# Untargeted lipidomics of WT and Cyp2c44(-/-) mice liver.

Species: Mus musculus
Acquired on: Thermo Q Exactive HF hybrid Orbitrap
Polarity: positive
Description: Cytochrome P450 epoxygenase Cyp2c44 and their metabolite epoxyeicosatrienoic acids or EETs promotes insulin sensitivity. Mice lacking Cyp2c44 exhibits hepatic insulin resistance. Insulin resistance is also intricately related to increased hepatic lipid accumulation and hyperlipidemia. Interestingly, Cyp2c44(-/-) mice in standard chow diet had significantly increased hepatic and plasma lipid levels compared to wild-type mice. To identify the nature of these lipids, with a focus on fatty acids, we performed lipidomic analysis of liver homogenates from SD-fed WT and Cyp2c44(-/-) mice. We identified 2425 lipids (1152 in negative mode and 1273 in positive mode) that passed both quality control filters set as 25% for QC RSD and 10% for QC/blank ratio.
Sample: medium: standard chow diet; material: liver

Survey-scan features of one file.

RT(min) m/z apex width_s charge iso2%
9.02 804.592 1.6e7 4 1 -
9.02 712.589 1.5e7 4 1 -
9.03 285.221 1.2e8 4 1 2
9.03 772.587 5.1e7 5 1 14
9.03 890.665 1.4e7 4 1 -
9.03 850.670 1.3e7 4 1 -
9.04 686.573 1.7e8 4 1 29
9.04 802.633 6.0e7 4 1 14
9.04 566.551 3.7e7 4 1 9
9.04 776.617 2.4e7 4 1 14
9.04 780.592 2.1e7 7 1 -
9.04 592.566 1.7e7 4 1 8
9.05 831.696 3.1e7 4 1 15
9.05 824.654 2.6e7 4 1 -
9.05 598.541 1.9e7 4 1 10
9.05 828.648 1.5e7 5 1 14
9.05 806.607 1.3e7 4 1 17
9.05 714.605 1.2e7 5 1 14
9.07 758.571 1.7e7 17 - -
9.08 799.670 3.2e8 5 1 14
9.08 624.557 5.4e7 5 1 11
9.08 805.680 3.9e7 4 1 14
9.08 650.573 1.8e7 4 1 12
9.08 267.211 1.4e7 10 - -
9.08 826.667 1.3e7 5 1 -
9.09 541.461 1.4e8 7 1 8
9.09 523.450 7.2e7 7 1 8
9.09 748.623 6.0e7 4 1 14
9.09 558.488 5.9e7 5 1 8
9.09 1098.942 1.1e7 3 1 33
9.10 773.655 5.8e8 4 1 13
9.12 866.665 2.0e7 4 1 -
9.13 662.573 6.7e8 3 1 12
9.13 816.649 1.4e8 4 1 14
9.13 904.761 3.6e7 6 1 21
9.13 341.305 1.4e7 3 1 -
9.13 930.777 1.3e7 6 1 22
9.14 790.634 6.5e7 4 1 13
9.14 842.664 2.7e7 6 1 16
9.14 603.534 1.7e7 4 1 8
9.14 902.746 1.3e7 7 1 -
9.15 638.573 6.1e8 4 1 11
9.15 612.557 4.3e8 3 1 10
9.15 339.289 3.8e7 3 1 -
9.15 1233.092 2.3e7 3 1 37
9.15 577.518 2.0e7 4 1 9
9.15 569.493 2.0e7 4 1 11
9.15 1207.078 1.8e7 3 1 32
9.15 313.273 1.6e7 4 1 -
9.17 813.685 1.3e9 3 1 15
9.17 586.540 1.9e7 4 1 8
9.22 787.670 1.7e9 6 1 13
9.22 1574.327 5.9e7 4 1 54
9.23 646.614 3.7e7 5 1 10
9.25 620.598 1.1e8 4 1 10
9.25 784.669 2.1e7 4 1 14
9.25 602.587 1.1e7 4 1 9
9.26 594.582 6.2e7 3 1 9
9.26 833.711 3.8e7 4 1 15
9.26 827.701 3.0e7 4 1 13
9.26 626.573 1.5e7 4 1 9
9.28 906.261 1.3e7 3 1 74
9.28 776.655 1.3e7 4 1 15
9.29 801.686 1.1e9 5 1 14
9.31 844.680 1.7e7 4 1 11
9.32 744.594 2.1e8 3 1 15
9.32 634.614 7.6e7 4 1 10
9.32 727.568 1.7e7 3 1 15
9.33 269.226 7.5e7 3 1 2
9.33 904.762 4.5e7 4 1 -
9.33 906.776 4.5e7 4 1 17
9.33 569.493 1.5e7 4 1 8
9.33 930.777 1.4e7 5 1 -
9.33 932.792 1.4e7 5 1 18
9.33 870.695 1.2e7 5 1 13
9.33 818.664 1.2e7 4 1 12
9.33 690.604 1.1e7 4 1 -
9.34 608.598 8.6e7 3 1 11
9.34 640.588 8.6e7 4 1 11
9.34 666.604 6.6e7 4 1 12
9.34 888.767 3.9e7 4 1 -
9.34 914.783 1.7e7 4 1 -
9.34 692.620 1.7e7 3 1 -
9.34 841.717 1.6e7 3 1 14
9.38 815.702 1.5e9 5 1 15
9.38 203.921 1.1e7 5 2 -
9.41 648.630 4.5e8 5 1 11
9.41 630.619 4.4e7 5 1 11
9.41 1296.248 1.5e7 4 1 42
9.41 812.702 1.2e7 4 - -
9.43 1270.233 3.3e7 4 1 40
9.44 622.614 6.5e8 4 1 11
9.44 604.603 8.4e7 4 1 11
9.44 1244.218 3.9e7 3 1 42
9.44 886.752 2.5e7 7 1 -
9.44 582.582 1.6e7 4 1 8
9.44 912.767 1.4e7 8 1 -
9.45 829.717 6.3e7 6 1 14
9.45 1515.004 1.5e7 4 1 53
9.45 1464.988 1.3e7 4 1 -
9.48 722.631 1.3e7 4 1 14
9.48 938.781 1.2e7 6 1 51
9.48 936.767 1.2e7 7 1 -
9.49 890.782 5.8e7 4 1 22
9.49 940.740 3.3e7 4 1 25
9.49 916.798 1.8e7 5 1 -
9.49 625.633 1.2e7 2 1 -
9.49 668.656 1.2e7 3 1 -
9.50 636.630 2.9e8 3 1 11
9.50 618.619 3.8e7 3 1 11
9.50 1440.988 1.6e7 4 1 44
9.50 1272.249 1.3e7 3 1 43
9.50 694.635 1.2e7 4 1 10
9.52 668.620 2.0e7 4 1 11
9.53 1467.003 7.6e7 6 1 -
9.53 599.503 1.2e7 6 1 10
9.54 269.226 2.1e9 5 1 2
9.54 1066.952 2.0e7 4 1 36
9.54 525.466 1.4e7 5 1 9
9.54 213.164 1.3e7 5 1 -
9.56 812.657 4.6e8 5 1 17
9.56 795.630 3.0e7 5 1 18
9.58 888.767 3.4e7 6 1 -
9.58 966.755 2.3e7 7 1 -
9.59 992.771 1.0e8 4 1 -
9.59 916.741 4.6e7 6 1 -
9.59 1300.280 2.1e7 4 1 44
9.59 890.725 1.7e7 6 1 -
9.59 864.710 1.6e7 7 1 -
9.59 788.677 1.3e7 8 1 -
9.59 838.693 1.1e7 6 1 -
9.61 650.645 3.8e8 5 1 12
9.61 942.755 1.5e8 6 1 -
9.61 632.635 5.7e7 5 1 10
9.63 840.709 3.3e7 9 1 -
9.63 814.694 1.7e7 6 1 -
9.64 1469.019 7.6e7 5 1 45
9.64 664.661 2.0e7 4 1 14
9.65 1495.033 1.5e7 6 1 46
9.67 866.725 5.9e7 10 1 -
9.67 523.450 2.0e7 15 1 9
9.68 890.782 3.8e7 5 1 -
9.68 541.461 3.0e7 13 1 8
9.68 916.797 1.4e7 5 1 -
9.70 918.756 3.7e8 6 1 -
9.70 892.741 1.4e8 10 1 -
9.70 816.709 7.4e7 6 1 -
9.70 764.677 2.5e7 4 1 14
9.72 944.770 5.3e8 5 1 -
9.72 994.785 5.8e7 10 1 -
9.72 790.693 4.7e7 6 1 -
9.73 269.226 3.6e8 5 1 2
9.73 968.770 1.6e8 8 1 -
9.73 842.725 9.5e7 8 1 -
9.73 1472.037 1.7e7 5 1 17
9.73 886.752 1.3e7 4 1 -
9.75 868.741 2.5e8 7 1 -
9.75 880.739 1.2e7 9 1 -
9.77 970.784 1.3e8 7 1 -
9.77 906.756 4.5e7 5 1 -
9.77 932.771 2.2e7 5 1 -
9.77 882.757 2.2e7 5 1 -
9.77 830.725 1.8e7 4 1 18
9.79 856.741 2.2e7 5 1 -
9.80 894.756 4.7e8 9 1 -
9.82 844.740 2.1e8 6 1 -
9.82 818.724 8.2e7 6 1 -
9.83 946.785 3.3e8 6 1 -
9.83 792.709 3.2e7 6 1 15
9.84 920.771 8.8e8 6 1 -
9.86 870.756 5.7e8 8 1 -
9.88 948.799 1.6e8 11 1 -
9.88 908.771 2.9e7 7 1 -
9.88 998.817 1.3e7 4 1 31
9.90 896.771 7.3e8 9 1 -
9.90 922.784 6.8e8 5 1 -
9.90 858.756 9.0e7 4 1 19
9.90 884.772 5.3e7 4 1 20
9.90 974.815 3.0e7 5 1 -
9.90 934.787 2.6e7 4 1 -
9.90 832.740 2.5e7 4 1 20
9.91 973.805 2.8e7 6 - -
9.93 898.786 6.5e8 9 1 -
9.94 846.756 2.8e8 7 1 -
9.98 872.772 1.3e9 6 1 -
9.98 820.740 5.2e7 6 1 -
9.98 910.785 1.3e7 11 1 -
10.01 924.801 5.0e8 5 1 27
10.01 860.772 1.8e8 4 1 19
10.01 886.787 1.1e8 4 1 21
10.01 950.815 1.1e8 5 1 22
10.01 834.756 4.5e7 4 1 -
10.01 976.832 1.8e7 6 1 -
10.01 912.802 1.7e7 4 1 -
10.01 936.802 1.4e7 4 1 -
10.04 900.801 6.6e8 6 1 -
10.09 874.787 1.5e9 6 1 -
10.09 848.772 4.3e8 6 1 -
10.09 822.756 4.1e7 5 1 19
10.09 1053.931 1.3e7 5 1 22
10.09 218.693 1.2e7 6 - -
10.13 926.818 2.4e8 5 1 -
10.13 888.802 1.8e8 4 1 20
10.13 862.788 1.5e8 4 1 19
10.13 952.832 5.3e7 5 1 -
10.13 914.818 3.1e7 4 1 24
10.13 714.619 1.5e7 5 1 17
10.14 928.831 1.7e8 5 1 -
10.14 836.772 3.5e7 4 1 18
10.17 902.818 5.2e8 6 1 -
10.19 876.803 1.3e9 6 1 20
10.21 850.788 4.2e8 6 1 18
10.22 824.772 4.9e7 4 1 17
10.24 890.818 1.5e8 4 1 22
10.24 916.834 4.3e7 4 1 -
10.24 954.848 2.7e7 5 1 -
10.25 369.351 2.4e8 4 1 4
10.25 666.619 2.2e8 4 1 12
10.25 1315.201 7.9e7 4 1 50
10.25 864.803 7.1e7 4 1 19
10.25 956.863 5.0e7 5 1 -
10.25 1289.185 2.6e7 3 1 50
10.25 860.809 1.6e7 4 1 19
10.25 834.793 1.3e7 5 1 18
10.27 930.849 2.3e8 5 1 -
10.28 904.834 6.2e8 5 1 21
10.30 878.819 4.4e8 5 1 20
10.30 541.461 1.9e7 7 1 8
10.30 523.450 1.1e7 8 1 9
10.32 852.804 6.9e7 5 1 18
10.34 918.850 3.0e7 5 1 23
10.36 892.834 3.1e7 4 1 22
10.36 888.840 1.5e7 5 1 -
10.37 958.880 5.2e7 5 1 23
10.37 862.825 4.4e7 5 1 19
10.37 836.809 3.5e7 5 1 18
10.37 984.895 1.3e7 5 1 -
10.38 932.866 1.1e8 4 1 22
10.40 369.351 3.5e8 5 1 4
10.40 1319.232 7.6e7 4 1 51
10.40 668.635 6.9e7 5 1 13
10.40 1326.276 2.6e7 4 1 48
10.40 675.679 1.1e7 4 1 11
10.41 906.850 1.1e8 5 1 21
10.41 1293.217 4.1e7 5 1 46
10.43 880.835 2.0e7 4 1 19
10.43 1267.202 1.3e7 4 1 46
10.46 890.856 1.9e7 5 1 20
10.48 864.841 3.0e7 4 1 20
10.48 986.912 1.2e7 4 1 29
10.50 960.897 2.7e7 4 1 25
10.50 838.825 1.2e7 5 1 20
10.51 934.882 2.2e7 4 1 23
10.55 1195.125 1.3e7 5 1 46
10.57 918.888 1.1e7 5 1 23
10.58 892.872 1.2e7 4 1 22
10.67 1263.185 2.8e7 4 1 52
10.71 1066.953 6.8e7 4 1 32
10.80 1331.248 1.6e7 5 1 54
10.81 202.216 1.2e7 151 - -
10.90 758.571 1.5e7 112 - -
10.94 1066.953 3.2e7 6 1 32
11.97 237.083 1.7e7 106 - -
12.21 441.453 1.3e7 4 1 -
12.23 261.229 1.2e7 7 1 -
